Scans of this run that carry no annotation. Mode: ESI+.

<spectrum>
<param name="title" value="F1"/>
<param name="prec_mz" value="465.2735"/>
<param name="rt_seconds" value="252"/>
<mass_to_charge>86.104 102.058 127.091 137.103 138.050 140.068 151.055 154.090 156.081 178.086 180.103 185.090 185.161 188.001 189.096 234.078 237.089 255.063 255.244 263.094 280.122 299.106 316.145 319.162 333.086 344.191 348.193 353.787 376.117 403.060 428.191 437.713 448.266 461.175 462.282 463.185</mass_to_charge>
<intensity>19 15 17 16 13 13 14 14 18 13 16 15 16 13 15 13 13 14 13 13 17 14 18 13 14 14 15 14 13 15 14 13 13 13 17 100</intensity>
</spectrum>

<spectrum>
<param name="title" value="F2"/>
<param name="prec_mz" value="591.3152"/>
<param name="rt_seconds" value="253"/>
<mass_to_charge>120.083 131.052 141.101 170.066 183.060 196.063 201.108 202.065 235.098 242.188 243.133 247.151 255.165 261.160 263.139 301.149 318.236 320.090 343.169 344.136 344.236 345.173 345.243 362.208 377.161 466.229 468.253 478.261 505.684 511.275 543.740 558.262 585.314 589.257 589.305 591.317</mass_to_charge>
<intensity>45 34 33 39 36 35 33 35 36 35 49 42 38 34 53 34 34 63 83 45 34 55 42 41 37 41 68 49 35 38 43 38 34 35 34 100</intensity>
</spectrum>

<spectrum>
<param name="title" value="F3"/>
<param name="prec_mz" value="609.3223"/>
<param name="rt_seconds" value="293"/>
<mass_to_charge>124.091 130.071 151.150 164.070 179.117 180.102 197.988 201.119 213.020 215.153 227.066 236.224 251.176 256.261 287.188 290.160 303.173 304.175 319.098 319.155 330.154 343.075 345.195 412.711 440.332 447.239 448.243 482.251 484.235 485.256 491.182 527.326 528.198 551.311 553.746 563.216</mass_to_charge>
<intensity>13 13 18 14 13 100 18 20 14 13 13 13 13 13 14 16 35 25 15 19 15 13 14 16 13 16 19 13 13 13 14 13 21 13 13 26</intensity>
</spectrum>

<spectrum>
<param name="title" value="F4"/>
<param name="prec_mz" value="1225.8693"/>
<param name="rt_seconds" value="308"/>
<mass_to_charge>313.213 355.263 356.268 373.274 374.277 375.278 391.285 392.289 409.295 410.299 817.584 818.586 819.582</mass_to_charge>
<intensity>6 54 8 100 26 5 43 18 23 5 37 19 5</intensity>
</spectrum>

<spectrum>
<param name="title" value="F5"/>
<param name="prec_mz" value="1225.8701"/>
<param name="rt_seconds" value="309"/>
<mass_to_charge>136.095 159.097 161.059 173.027 221.151 235.162 270.173 291.876 337.247 355.263 356.266 357.194 373.274 374.276 375.286 391.284 392.285 409.296 410.293 431.278 441.205 510.338 612.221 639.225 641.428 666.868 676.631 770.200 811.548 813.548 814.268 817.577 818.578 819.594 820.992 1132.315</mass_to_charge>
<intensity>9 12 10 10 10 10 12 10 15 66 26 12 100 36 14 50 21 36 16 18 10 10 10 10 9 10 10 10 9 10 11 27 19 12 10 18</intensity>
</spectrum>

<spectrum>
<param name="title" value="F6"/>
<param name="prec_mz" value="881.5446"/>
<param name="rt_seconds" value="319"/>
<mass_to_charge>159.115 177.058 192.210 193.190 205.162 245.188 279.213 312.172 337.255 345.261 355.265 356.272 356.986 357.278 358.284 373.274 373.330 374.280 374.310 376.288 391.281 391.345 392.288 393.298 395.331 431.280 437.229 464.215 473.780 475.341 478.295 481.247 493.279 515.339 548.374 662.377</mass_to_charge>
<intensity>17 13 20 15 18 17 15 15 28 17 59 21 15 74 24 100 13 26 17 20 82 24 31 15 14 27 14 14 14 17 14 14 14 14 17 15</intensity>
</spectrum>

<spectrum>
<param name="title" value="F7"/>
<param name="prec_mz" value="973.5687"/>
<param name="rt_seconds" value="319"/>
<mass_to_charge>122.026 145.100 152.054 159.117 193.168 209.087 217.158 235.946 247.203 259.176 294.206 355.260 355.302 356.266 361.292 373.273 374.230 374.281 391.284 399.225 413.312 437.306 439.181 447.338 467.311 471.343 489.353 519.282 520.278 546.216 550.303 565.282 566.280 567.284 632.291 856.608</mass_to_charge>
<intensity>11 12 14 11 13 11 12 11 12 14 13 58 12 27 12 100 12 39 48 12 15 12 13 11 25 15 13 14 23 11 13 100 21 31 12 13</intensity>
</spectrum>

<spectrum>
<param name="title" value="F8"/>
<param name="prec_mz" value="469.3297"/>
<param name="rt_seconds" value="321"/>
<mass_to_charge>105.073 113.002 114.095 116.067 121.100 124.035 147.051 159.115 160.097 167.127 191.109 193.121 195.135 201.155 207.163 215.183 231.140 232.096 240.148 245.152 251.095 264.078 271.216 283.244 299.199 305.163 311.253 322.684 337.250 355.267 408.253 412.271 431.276 447.244 450.249 465.260</mass_to_charge>
<intensity>14 15 16 13 14 13 14 16 14 13 13 13 15 14 14 13 15 19 18 18 13 13 15 14 17 16 15 14 21 17 16 15 100 28 14 20</intensity>
</spectrum>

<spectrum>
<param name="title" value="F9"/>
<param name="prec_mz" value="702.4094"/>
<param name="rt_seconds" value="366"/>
<mass_to_charge>86.095 107.084 116.071 147.072 199.148 200.142 203.089 227.184 245.124 252.145 260.133 273.135 277.184 280.044 287.177 295.190 333.182 334.184 336.188 339.291 345.188 361.171 373.264 402.248 426.318 446.266 465.669 474.265 479.762 502.300 565.204 587.343 631.300 669.401 688.268 699.307</mass_to_charge>
<intensity>9 9 10 9 13 9 10 9 10 9 11 10 14 9 9 15 100 36 9 11 11 9 9 9 10 11 12 21 9 9 13 15 10 9 9 10</intensity>
</spectrum>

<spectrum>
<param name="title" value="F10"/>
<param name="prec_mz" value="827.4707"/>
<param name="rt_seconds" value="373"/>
<mass_to_charge>107.946 145.026 183.087 219.151 239.139 252.104 259.121 273.112 307.167 310.818 311.095 324.071 337.184 352.954 362.121 383.342 385.282 409.322 411.282 412.296 416.313 425.084 436.809 437.195 437.279 438.198 439.189 442.220 561.261 574.486 578.505 585.074 588.314 745.217 807.256 812.982</mass_to_charge>
<intensity>9 7 9 8 7 8 9 7 7 9 8 8 8 8 9 7 8 8 7 7 7 10 8 100 9 29 9 8 10 7 10 6 7 7 7 8</intensity>
</spectrum>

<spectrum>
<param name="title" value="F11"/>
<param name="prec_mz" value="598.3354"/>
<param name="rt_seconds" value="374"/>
<mass_to_charge>67.976 95.084 145.100 147.046 147.065 152.041 162.055 167.077 174.053 177.033 178.115 190.048 191.054 199.160 202.042 208.061 209.066 214.162 241.245 245.158 251.003 251.179 261.185 293.220 295.210 329.226 337.250 341.989 355.261 355.332 356.266 371.137 412.190 547.360 573.166 596.311</mass_to_charge>
<intensity>12 9 10 9 9 9 51 10 10 19 9 68 18 9 10 100 10 10 12 9 9 10 9 11 9 12 10 14 39 11 20 9 9 9 10 13</intensity>
</spectrum>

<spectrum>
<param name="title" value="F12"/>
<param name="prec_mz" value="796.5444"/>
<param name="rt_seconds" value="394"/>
<mass_to_charge>145.107 167.070 195.059 217.140 236.034 259.095 263.232 292.273 309.134 311.158 313.167 313.265 331.136 336.162 339.193 341.893 430.304 468.224 471.218 473.197 477.274 477.318 483.257 487.262 487.305 499.328 501.302 553.156 586.083 592.210 621.140 638.274 654.833 655.546 742.461 796.542</mass_to_charge>
<intensity>19 21 31 29 20 26 26 32 20 27 20 20 24 34 20 23 23 22 22 21 20 25 23 24 22 19 19 20 26 19 28 19 22 22 19 100</intensity>
</spectrum>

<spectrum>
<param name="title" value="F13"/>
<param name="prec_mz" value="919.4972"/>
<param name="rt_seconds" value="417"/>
<mass_to_charge>179.032 186.081 197.039 204.088 205.085 256.112 274.091 275.097 292.105 293.106 310.125 331.104 348.134 366.136 367.135 367.302 371.180 380.335 438.303 454.156 460.284 476.274 495.175 507.415 528.182 545.353 548.547 549.218 549.543 602.057 622.132 657.241 657.318 736.926 739.216 917.456</mass_to_charge>
<intensity>14 14 12 39 18 12 50 13 100 14 15 13 13 36 16 14 14 18 12 17 12 18 13 14 13 13 16 13 14 12 12 22 13 14 12 13</intensity>
</spectrum>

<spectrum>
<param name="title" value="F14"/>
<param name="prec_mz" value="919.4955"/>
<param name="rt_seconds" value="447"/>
<mass_to_charge>154.045 165.923 167.927 184.777 186.082 204.087 274.090 292.103 293.098 305.205 366.145 366.260 367.145 395.221 399.349 414.260 423.965 465.339 487.342 521.159 526.724 539.275 540.271 544.233 545.177 546.347 548.535 549.539 550.579 566.553 657.236 658.017 660.349 710.587 819.300 917.577</mass_to_charge>
<intensity>14 13 14 13 31 63 82 100 14 13 20 13 20 17 13 14 14 13 13 13 15 15 17 15 14 27 47 15 13 21 39 14 15 19 15 17</intensity>
</spectrum>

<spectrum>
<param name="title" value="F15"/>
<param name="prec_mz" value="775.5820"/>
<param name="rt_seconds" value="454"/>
<mass_to_charge>97.107 130.998 175.051 183.149 184.073 204.096 233.152 266.919 277.217 295.296 317.187 319.225 320.228 321.233 322.271 323.217 323.258 340.301 341.223 355.134 370.185 385.269 394.206 395.154 397.370 424.142 434.239 436.168 462.329 479.359 547.245 583.287 592.550 632.573 772.478 773.453</mass_to_charge>
<intensity>5 5 5 6 15 6 6 6 6 5 5 100 25 12 5 5 5 6 6 6 6 9 6 6 6 5 6 5 7 6 6 7 5 10 6 6</intensity>
</spectrum>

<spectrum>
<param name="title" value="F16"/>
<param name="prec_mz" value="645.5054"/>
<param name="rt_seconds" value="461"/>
<mass_to_charge>93.068 97.033 121.019 147.003 153.127 176.094 198.991 217.125 230.235 271.056 289.216 295.053 321.229 324.321 337.224 340.238 341.721 343.216 344.287 345.237 346.248 347.133 347.220 349.125 349.238 351.316 359.241 360.176 360.240 375.251 381.177 427.834 608.381 620.383 626.255 643.403</mass_to_charge>
<intensity>14 11 10 9 8 11 8 8 10 8 14 12 10 10 8 10 8 19 8 100 18 8 16 8 12 10 11 9 9 8 9 9 9 9 8 9</intensity>
</spectrum>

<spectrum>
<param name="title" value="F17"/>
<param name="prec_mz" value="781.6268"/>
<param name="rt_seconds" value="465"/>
<mass_to_charge>95.084 116.897 146.983 171.120 184.072 193.934 207.177 297.036 309.127 319.223 320.252 321.240 321.295 321.741 322.241 323.214 323.256 324.153 324.262 325.231 325.257 331.285 358.328 389.309 390.308 392.287 417.343 479.315 480.316 481.362 481.452 482.376 537.130 777.531 778.546 779.537</mass_to_charge>
<intensity>5 5 8 5 9 5 5 5 6 9 5 98 8 7 31 11 100 5 17 9 9 5 6 28 5 8 5 13 6 19 5 6 5 8 6 7</intensity>
</spectrum>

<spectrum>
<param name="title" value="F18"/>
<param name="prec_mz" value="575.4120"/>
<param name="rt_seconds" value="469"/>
<mass_to_charge>80.948 113.061 125.005 132.101 148.036 158.133 174.034 184.067 209.076 215.120 224.063 251.113 253.127 265.048 271.704 282.023 283.220 288.213 317.204 321.223 323.266 325.220 345.043 358.867 362.166 395.102 398.091 411.327 413.280 489.388 502.251 505.267 509.323 569.033 573.209 575.411</mass_to_charge>
<intensity>9 8 10 14 11 9 13 11 11 9 7 12 11 18 9 10 8 12 9 10 8 10 12 13 8 14 9 9 8 9 8 11 10 9 12 100</intensity>
</spectrum>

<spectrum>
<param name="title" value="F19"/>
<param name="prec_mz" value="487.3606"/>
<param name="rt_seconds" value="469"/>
<mass_to_charge>116.977 125.093 129.071 153.045 155.083 172.097 175.082 181.160 207.060 234.942 236.163 247.022 260.168 267.842 270.156 283.126 285.147 354.235 360.141 372.172 384.969 425.357 430.271 479.483 482.731 485.368 487.359</mass_to_charge>
<intensity>11 8 13 10 7 11 8 14 11 11 5 9 8 14 8 11 13 8 8 8 8 5 10 5 6 7 100</intensity>
</spectrum>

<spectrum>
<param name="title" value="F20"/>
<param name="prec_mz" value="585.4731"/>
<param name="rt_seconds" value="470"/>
<mass_to_charge>95.087 123.138 131.075 141.092 152.159 155.108 157.122 161.127 165.134 169.111 208.134 209.153 210.143 211.173 219.180 224.173 235.206 241.168 241.196 249.174 251.208 253.218 256.083 261.220 262.223 263.226 279.233 280.236 297.246 298.245 309.163 374.219 391.315 409.302 422.199 583.391</mass_to_charge>
<intensity>18 13 15 13 13 12 12 13 21 15 13 12 12 13 12 12 32 12 12 13 12 29 14 19 21 13 100 23 23 15 14 14 15 12 12 12</intensity>
</spectrum>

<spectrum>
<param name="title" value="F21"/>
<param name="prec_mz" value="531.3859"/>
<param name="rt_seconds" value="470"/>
<mass_to_charge>147.130 164.929 173.100 178.033 180.901 184.086 195.005 203.021 204.983 221.041 227.147 233.078 243.210 247.057 254.153 257.137 271.030 301.138 307.226 311.211 323.251 328.195 331.032 341.307 341.346 344.272 351.327 355.257 455.027 460.783 477.318 515.353 515.497 529.306 529.423 531.385</mass_to_charge>
<intensity>7 5 9 8 9 9 14 7 8 6 9 7 8 6 8 5 7 6 6 9 7 8 6 11 6 9 7 6 7 8 6 8 6 5 7 100</intensity>
</spectrum>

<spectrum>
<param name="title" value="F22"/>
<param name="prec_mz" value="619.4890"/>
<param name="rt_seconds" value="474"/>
<mass_to_charge>97.029 121.027 121.100 140.068 148.007 155.108 156.053 164.921 183.097 188.107 189.106 229.048 236.181 256.870 264.269 282.037 306.116 318.161 321.240 322.242 323.243 346.245 356.217 366.975 375.258 414.231 498.117 617.352</mass_to_charge>
<intensity>5 6 5 5 6 5 5 5 4 6 5 4 4 4 6 6 6 5 100 30 7 5 4 5 4 5 4 5</intensity>
</spectrum>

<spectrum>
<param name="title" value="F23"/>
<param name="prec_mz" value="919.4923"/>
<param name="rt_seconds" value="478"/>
<mass_to_charge>127.062 144.070 167.029 167.200 186.101 197.080 199.142 204.087 274.092 292.102 293.106 366.138 366.182 367.139 434.997 439.357 440.352 441.401 454.151 459.248 459.359 468.349 479.353 482.374 548.538 549.539 550.548 566.542 634.343 657.233 658.238 659.244 710.591 712.599 728.602 872.639</mass_to_charge>
<intensity>9 9 8 7 11 7 10 52 100 78 10 25 9 14 8 10 9 7 18 8 8 11 13 8 22 13 8 19 8 38 18 16 9 8 11 7</intensity>
</spectrum>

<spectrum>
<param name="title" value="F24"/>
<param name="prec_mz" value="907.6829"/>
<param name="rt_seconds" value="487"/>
<mass_to_charge>175.133 198.090 233.182 275.130 283.023 319.241 323.857 326.308 339.286 352.999 364.835 379.247 414.038 429.135 465.336 466.334 467.340 468.338 483.348 517.265 520.203 530.143 543.435 545.197 566.913 580.305 592.537 627.528 628.544 628.656 652.518 724.512 779.392 790.570 852.661 905.415</mass_to_charge>
<intensity>8 11 14 10 10 7 7 10 10 10 9 9 10 7 100 60 12 7 13 9 8 7 10 8 9 8 8 15 10 10 7 8 9 11 8 8</intensity>
</spectrum>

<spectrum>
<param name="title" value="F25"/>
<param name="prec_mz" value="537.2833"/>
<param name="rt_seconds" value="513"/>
<mass_to_charge>115.075 170.053 203.009 204.914 212.159 214.142 237.153 239.113 243.083 258.228 273.033 292.304 309.155 331.151 357.140 407.223 416.187 422.253 432.302 436.260 437.267 438.272 449.234 450.282 463.253 493.261 494.273 501.378 508.246 509.191 509.291 510.294 511.407 522.266 523.250 537.284</mass_to_charge>
<intensity>7 6 6 6 9 8 7 6 6 6 7 6 7 6 7 11 7 7 8 11 15 9 10 10 7 6 7 7 6 6 42 19 7 12 6 100</intensity>
</spectrum>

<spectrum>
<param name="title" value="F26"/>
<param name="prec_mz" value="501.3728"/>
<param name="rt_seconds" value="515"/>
<mass_to_charge>98.059 106.085 107.084 137.052 138.052 152.159 164.964 165.092 167.067 167.088 184.885 193.956 209.075 211.058 220.011 256.267 265.197 266.730 273.220 331.140 342.206 343.247 358.972 361.303 371.183 372.234 391.290 410.271 457.267 464.339 483.299 483.343 484.296 488.333 499.345 501.375</mass_to_charge>
<intensity>10 10 9 12 8 8 15 8 10 8 7 7 10 9 8 9 9 10 9 9 9 8 8 7 10 8 8 10 9 8 9 11 8 11 17 100</intensity>
</spectrum>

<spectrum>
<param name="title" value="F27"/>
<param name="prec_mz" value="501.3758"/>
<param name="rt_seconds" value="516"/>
<mass_to_charge>52.956 80.948 93.067 107.047 107.086 112.088 124.933 125.096 161.134 187.151 217.049 217.163 227.174 257.246 301.252 311.035 314.208 325.220 328.224 332.179 341.177 344.180 351.275 364.261 372.214 377.309 386.234 440.349 442.241 443.236 444.321 455.295 463.316 485.316 499.338 501.374</mass_to_charge>
<intensity>11 10 9 10 9 9 10 10 9 9 10 10 9 8 8 10 9 9 17 9 12 8 9 10 10 9 10 10 7 11 8 9 14 8 17 100</intensity>
</spectrum>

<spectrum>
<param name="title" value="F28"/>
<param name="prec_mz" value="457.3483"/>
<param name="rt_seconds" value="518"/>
<mass_to_charge>95.087 109.066 118.089 120.999 142.139 149.092 151.121 163.149 165.091 166.096 167.139 169.049 175.156 181.155 187.146 191.126 198.111 199.117 201.176 205.124 215.027 217.125 219.140 231.134 245.105 293.287 306.161 319.193 338.104 347.177 357.182 368.236 384.283 416.276 419.120 457.349</mass_to_charge>
<intensity>12 11 12 14 10 10 13 8 24 14 9 13 12 11 10 10 11 9 10 8 13 9 11 10 10 9 11 11 8 10 8 8 8 8 12 100</intensity>
</spectrum>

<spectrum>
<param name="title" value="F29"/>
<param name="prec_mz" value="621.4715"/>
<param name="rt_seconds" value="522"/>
<mass_to_charge>127.047 144.068 146.909 147.126 147.964 148.077 165.121 177.172 184.078 197.164 202.136 203.132 228.738 234.176 242.015 253.143 277.330 279.200 281.238 303.222 306.266 307.229 308.224 311.190 337.234 337.329 338.244 339.247 367.212 393.244 534.642 557.979 567.485 619.366 619.427 621.472</mass_to_charge>
<intensity>4 4 4 4 4 5 4 4 4 3 4 4 4 5 3 5 4 4 5 5 6 5 4 4 56 4 8 4 3 4 4 4 5 7 4 100</intensity>
</spectrum>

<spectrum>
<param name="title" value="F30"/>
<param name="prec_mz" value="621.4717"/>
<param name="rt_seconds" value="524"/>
<mass_to_charge>122.102 147.085 151.143 152.044 152.196 155.037 232.079 234.045 253.068 269.074 273.257 276.067 280.224 285.816 293.104 304.050 305.204 305.250 305.873 306.248 307.225 308.961 309.076 333.090 337.236 337.273 338.243 340.189 341.171 346.190 425.158 451.710 466.893 520.316 619.368 621.475</mass_to_charge>
<intensity>4 6 5 5 4 5 5 7 5 5 5 5 5 5 6 6 4 5 5 5 5 4 5 6 39 20 18 6 5 6 4 6 5 5 12 100</intensity>
</spectrum>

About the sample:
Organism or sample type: Mus musculus
MS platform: maXis
Study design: Metabolomes of organs from germ-free and specific pathogen free female mice were profiled to see how the microbiota shapes the chemistry of many body sites. Tissues were extracted with ethanol-water or methanol-water, with blanks and pooled mixes included.
Run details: health: healthy; genotype: specific pathogen free; sex: female; extract: ethanol-water (9:1); method: extraction ethanol-water (9:1); C18 positive ESI
Dataset: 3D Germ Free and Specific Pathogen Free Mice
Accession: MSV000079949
